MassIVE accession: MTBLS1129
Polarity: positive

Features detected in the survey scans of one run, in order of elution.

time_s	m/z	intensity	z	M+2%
379	522.796	8.0e3	1	-
379	543.272	7.2e3	2	-
379	342.334	7.1e3	-	-
379	521.639	7.0e3	3	-
379	503.348	5.5e3	-	-
379	268.318	5.4e3	-	-
379	485.775	5.2e3	-	-
379	544.280	4.9e3	-	-
379	771.964	4.5e3	2	-
379	499.581	4.3e3	-	-
379	296.056	4.0e3	-	-
379	926.516	3.6e3	-	-
379	516.048	3.5e3	-	-
379	311.620	3.3e3	-	-
379	730.410	3.3e3	-	-
379	295.641	3.2e3	-	-
379	362.518	3.0e3	3	-
379	268.824	2.9e3	-	-
379	519.816	2.7e3	-	-
379	218.980	2.7e3	-	-
379	791.957	2.7e3	-	-
379	200.972	2.6e3	-	-
379	557.796	1.5e4	2	-
379	258.643	1.2e4	2	-
379	502.007	1.2e4	3	-
379	366.336	9.9e3	1	-
379	277.665	9.5e3	-	-
379	557.289	7.8e3	-	-
379	595.257	6.3e3	1	-
379	240.099	5.9e3	-	-
379	291.616	4.8e3	-	-
379	475.216	4.6e3	-	-
379	564.771	4.6e3	-	-
379	140.542	4.4e3	-	-
379	620.690	4.4e3	-	-
379	326.111	4.0e3	2	-
379	773.971	3.7e3	2	-
379	317.609	3.5e3	-	-
379	552.264	3.0e3	-	-
379	297.644	2.6e3	-	-
379	269.643	1.7e4	-	-
379	339.288	1.5e4	-	-
379	603.409	9.0e3	-	-
379	641.366	5.6e3	1	-
379	148.531	4.6e3	-	-
379	664.246	4.4e3	-	-
379	570.265	4.4e3	-	-
379	304.608	3.6e3	-	-
379	296.621	3.6e3	-	-
379	314.028	3.5e3	-	-
379	648.459	3.0e3	-	-
379	844.947	2.7e3	2	-
379	648.276	2.6e3	1	-
380	310.126	1.6e4	2	-
380	318.117	9.1e3	-	-
380	602.274	9.0e3	-	-
380	321.182	4.0e3	-	-
380	519.557	3.9e3	-	-
380	319.607	3.5e3	-	-
380	681.228	2.7e3	-	-
380	586.304	8.4e3	1	-
380	521.331	4.2e3	-	-
380	327.121	3.5e3	-	-
380	528.320	1.7e4	2	-
380	559.384	1.3e4	-	-
380	576.655	9.6e3	-	-
380	618.247	6.2e3	-	-
380	665.259	5.1e3	1	-
380	619.263	5.0e3	-	-
380	775.987	4.4e3	2	-
381	604.437	4.9e3	-	-
381	272.666	5.0e3	2	-
381	299.167	4.9e3	-	-
381	522.589	3.6e3	-	-
381	532.619	1.0e4	-	-
381	365.135	8.4e3	-	-
381	553.311	7.5e3	-	-
381	560.411	7.4e3	1	-
381	606.308	7.2e3	1	-
381	322.632	4.3e3	2	-
381	233.187	2.6e3	-	-
382	399.251	1.4e4	-	-
382	488.583	5.9e3	-	-
382	437.203	3.8e3	-	-
382	517.394	2.8e3	-	-
382	509.287	7.0e3	1	-
382	272.933	5.4e3	-	-
382	255.144	3.6e3	-	-
382	761.592	2.7e3	-	-
382	400.547	9.6e3	-	-
382	435.308	5.9e3	2	-
382	465.260	5.5e3	-	-
382	377.207	3.9e3	-	-
382	429.340	3.2e3	-	-
383	472.358	1.5e4	-	-
383	332.330	1.4e4	1	-
383	428.331	1.3e4	-	-
383	271.151	9.2e3	1	-
383	337.271	7.3e3	-	-
383	547.232	5.2e3	1	-
383	315.180	4.1e3	-	-
383	449.501	3.5e3	-	-
383	282.907	2.9e3	-	-
383	473.266	7.4e3	-	-
383	384.307	5.7e3	1	-
383	405.464	5.3e3	-	-
383	356.278	4.9e3	-	-
383	165.045	3.2e3	-	-
383	121.064	2.6e3	-	-
383	317.210	1.9e4	1	-
383	110.007	1.0e4	-	-
383	370.351	5.9e3	-	-
383	227.127	3.1e3	-	-
383	256.954	2.8e3	-	-
384	303.230	4.7e3	-	-
384	399.770	2.9e3	-	-
384	408.286	2.7e3	1	-
384	317.206	1.8e4	-	-
384	184.002	8.3e3	-	-
384	198.940	4.7e3	1	-
384	282.903	3.1e3	-	-
384	168.023	2.6e3	-	-
384	143.995	1.1e4	-	-
384	239.966	6.2e3	-	-
384	232.927	4.6e3	-	-
385	255.942	8.8e3	-	-
385	225.911	4.7e3	-	-
385	229.139	3.9e3	-	-
385	82.014	3.7e3	-	-
385	160.986	3.1e3	-	-
385	301.075	3.0e3	-	-
385	125.085	3.9e3	-	-
385	128.018	5.4e3	-	-
385	129.977	2.6e3	-	-
386	167.011	1.1e4	-	-
386	316.229	6.7e3	-	-
386	278.607	3.2e3	-	-
386	284.330	7.7e3	-	-
386	301.608	3.9e3	-	-
386	536.228	3.2e3	-	-
386	510.356	3.2e3	-	-
386	761.582	3.2e3	-	-
387	251.642	7.1e3	2	-
387	498.230	6.3e3	-	-
387	459.244	5.1e3	-	-
387	457.204	5.0e3	-	-
387	308.291	3.6e3	-	-
387	234.040	2.8e3	-	-
387	531.288	2.5e3	2	-
387	105.109	4.7e3	-	-
387	539.278	3.8e3	2	-
387	309.629	3.5e3	-	-
387	512.316	3.0e3	2	-
387	508.752	2.6e3	-	-
388	628.290	4.8e3	-	-
388	704.576	2.8e3	-	-
388	591.796	2.5e3	-	-
388	525.362	1.5e4	-	-
388	314.642	1.1e4	2	-
388	590.329	8.9e3	1	-
388	184.072	8.1e3	-	-
388	273.667	8.0e3	-	-
388	478.276	7.9e3	2	-
388	552.319	7.5e3	2	-
388	331.125	7.4e3	-	-
388	282.652	6.8e3	2	-
388	644.262	6.6e3	-	-
388	533.841	6.3e3	2	-
388	373.871	5.9e3	3	-
388	331.623	5.6e3	-	-
388	240.099	4.9e3	-	-
388	271.650	4.7e3	-	-
388	290.639	4.5e3	2	-
388	802.006	4.3e3	1	-
388	583.813	4.1e3	2	-
388	387.198	3.1e3	2	-
388	288.638	3.0e3	-	-
388	321.209	2.8e3	-	-
388	805.005	2.6e3	2	-
388	602.294	2.6e3	-	-
388	955.544	2.5e3	-	-
388	524.007	1.6e4	-	-
388	528.362	8.7e3	1	-
388	997.589	7.5e3	1	-
388	491.310	7.4e3	2	-
388	257.598	5.5e3	-	-
388	612.320	5.4e3	1	-
388	239.639	4.8e3	-	-
388	510.286	4.8e3	2	-
388	645.279	4.3e3	1	-
388	802.497	3.5e3	2	-
388	508.285	3.5e3	-	-
388	372.345	3.4e3	-	-
388	550.315	3.3e3	2	-
388	770.963	3.1e3	2	-
388	479.205	2.8e3	-	-
388	578.277	2.6e3	-	-
389	438.674	1.7e4	-	-
389	266.284	1.4e4	1	-
389	260.658	1.0e4	-	-
389	456.218	9.6e3	-	-
389	457.271	9.6e3	2	-
389	474.230	7.2e3	-	-
389	177.957	6.2e3	-	-
389	417.234	5.3e3	1	-
389	420.282	5.2e3	-	-
389	518.775	5.1e3	-	-
389	539.239	4.5e3	1	-
389	451.211	3.6e3	-	-
389	521.324	3.6e3	-	-
389	364.258	3.2e3	-	-
389	230.635	3.2e3	-	-
389	913.531	2.8e3	-	-
389	691.277	2.7e3	-	-
389	507.282	2.7e3	-	-
389	438.789	2.6e3	-	-
389	448.339	2.6e3	-	-
389	506.274	4.9e3	-	-
389	247.630	4.5e3	-	-
390	502.324	1.9e4	1	-
390	725.554	2.8e3	1	-
390	260.149	5.8e3	-	-
390	564.300	3.5e3	1	-
390	399.766	2.8e3	-	-
391	332.335	1.2e4	-	-
391	318.879	1.0e4	-	-
391	231.909	8.9e3	-	-
391	101.950	8.7e3	-	-
391	100.111	3.4e3	-	-
391	548.370	6.9e3	1	-
391	305.661	6.5e3	2	-
391	573.375	6.4e3	-	-
391	594.351	3.8e3	1	-
392	363.318	5.5e3	1	-
392	300.991	8.0e3	1	14
393	298.347	4.2e3	1	-
393	406.271	9.4e3	-	-
393	259.153	2.9e3	-	-
393	399.176	7.1e3	-	-
393	301.140	6.5e3	1	-
393	468.307	4.1e3	1	-
393	508.300	3.2e3	-	-
393	234.037	3.0e3	-	-
393	355.067	3.0e3	-	-
393	198.936	3.8e3	-	-
393	371.100	3.8e3	-	-
394	156.038	5.0e3	-	-
394	399.391	2.6e3	-	-
394	281.662	3.0e3	-	-
395	342.335	1.4e4	1	-
395	184.002	7.7e3	-	-
395	217.104	4.7e3	-	-
395	370.351	4.5e3	-	-
395	761.591	3.8e3	-	-
395	274.653	9.6e3	-	-
395	239.966	5.8e3	-	-
395	452.371	5.1e3	1	-
395	232.927	4.0e3	-	-
395	126.989	3.1e3	-	-
396	229.142	3.7e3	-	-
396	326.377	2.9e3	-	-
396	824.534	2.8e3	1	-
397	255.942	7.6e3	-	-
397	506.323	6.6e3	1	-
397	134.116	4.0e3	-	-
397	261.130	2.8e3	-	-
397	256.954	2.5e3	-	-
397	482.228	2.7e3	-	-
398	508.376	1.9e4	1	-
398	251.632	1.6e4	2	-
398	486.294	1.4e4	1	-
398	459.218	1.2e4	1	-
398	761.588	4.0e3	-	-
398	151.034	4.0e3	-	-
398	464.532	3.9e3	-	-
398	243.644	2.5e3	2	-
398	502.260	8.7e3	1	-
398	414.354	6.0e3	1	-
398	273.663	5.4e3	2	-
398	482.236	2.8e3	-	-
398	570.351	9.0e3	1	-
398	780.512	5.3e3	1	-
399	506.358	1.0e4	1	-
399	340.357	2.9e3	-	-
399	490.292	3.2e3	-	-
399	301.071	2.9e3	-	-
399	253.629	3.8e3	2	-
399	239.966	5.6e3	-	-
400	736.482	6.8e3	1	12
400	309.276	4.3e3	-	-
400	314.341	3.1e3	-	-
401	594.306	6.4e3	1	-
401	316.630	3.6e3	-	-
401	510.585	2.9e3	-	-
401	611.303	2.5e3	-	-
401	283.661	4.9e3	-	-
401	234.037	3.5e3	-	-
401	282.900	2.5e3	-	-
402	450.287	4.6e3	-	-
402	366.320	3.1e3	-	-
402	311.276	3.0e3	-	-
402	151.096	9.7e3	-	-
402	343.223	9.3e3	1	-
402	692.458	6.6e3	1	-
402	389.220	5.7e3	1	-
402	394.350	4.4e3	-	-
402	345.193	4.2e3	1	-
402	722.505	3.8e3	1	-
402	172.111	3.7e3	-	-
403	225.908	7.0e3	-	-
403	228.229	1.1e4	-	-
403	486.296	9.8e3	-	-
403	371.765	2.9e3	-	-
403	251.632	1.0e4	2	-
403	678.478	4.6e3	1	-
403	261.127	3.4e3	-	-
403	370.357	3.3e3	-	-
404	245.635	3.9e3	-	-
404	648.432	5.4e3	1	-
404	399.769	3.6e3	-	-
404	217.101	4.4e3	-	-
404	474.297	3.1e3	-	-
404	609.344	2.8e3	1	-
405	634.451	6.3e3	1	-
405	234.040	3.6e3	-	-
405	354.284	2.8e3	-	-
406	604.405	5.4e3	1	-
406	232.927	3.9e3	-	-
406	590.426	7.1e3	1	-
406	217.104	5.2e3	-	-
407	234.037	3.5e3	-	-
407	546.398	7.0e3	1	-
407	337.105	3.9e3	-	-
407	218.151	2.9e3	-	-
407	551.354	2.6e3	1	-
408	394.268	8.4e3	1	-
408	677.338	8.0e3	1	17
408	236.999	2.6e3	-	-
408	490.329	9.8e3	1	-
408	560.379	4.5e3	1	-
408	349.273	3.4e3	-	-
408	502.375	4.6e3	1	-
408	523.233	3.8e3	1	-
408	173.131	2.7e3	-	-
409	536.371	6.2e3	-	-
409	507.329	3.6e3	-	-
409	226.157	3.1e3	-	-
409	709.496	2.8e3	-	-
409	229.139	4.4e3	-	-
409	133.062	4.1e3	-	-
409	437.193	3.4e3	-	-
409	450.286	4.9e3	-	-
409	463.300	4.0e3	-	-
409	261.130	3.4e3	-	-
409	262.120	2.8e3	-	-
410	313.271	5.1e3	1	-
410	458.345	2.9e3	-	-
410	419.275	5.2e3	-	-
410	375.249	6.1e3	1	-
410	185.114	5.7e3	-	-
410	231.907	2.8e3	-	-
410	134.116	4.3e3	-	-
410	516.355	3.8e3	1	-
411	245.631	5.2e3	2	-
411	474.295	4.6e3	1	-
411	225.908	8.5e3	-	-
411	360.361	6.7e3	1	-
411	574.387	3.6e3	1	-
411	471.330	2.5e3	-	-
411	346.270	3.7e3	-	-
411	324.288	2.9e3	1	-
411	218.148	2.5e3	-	-
412	346.265	3.0e3	-	-
412	722.515	4.0e3	1	-
412	400.303	2.5e3	-	-
412	477.225	2.7e3	-	-
412	218.151	2.7e3	-	-
413	483.324	9.4e3	-	-
413	472.333	2.7e3	-	-
413	504.304	7.6e3	1	-
413	520.272	3.8e3	-	-
413	260.638	7.3e3	-	-
413	330.242	2.8e3	-	-
414	477.233	2.6e3	-	-
414	323.638	3.1e3	2	-
415	608.324	5.9e3	1	-
415	273.914	2.7e3	-	-
415	454.389	1.4e4	1	-
415	431.253	9.3e3	1	-
415	487.211	7.6e3	1	-
415	471.245	7.2e3	-	-
415	217.101	5.3e3	-	-
415	383.277	2.5e3	-	-
416	337.272	4.4e3	-	-
416	124.957	2.7e3	-	-
417	125.086	5.7e3	-	-
417	312.362	4.5e3	-	-
417	82.014	3.0e3	-	-
417	478.327	4.4e3	-	-
417	266.935	2.5e3	-	-
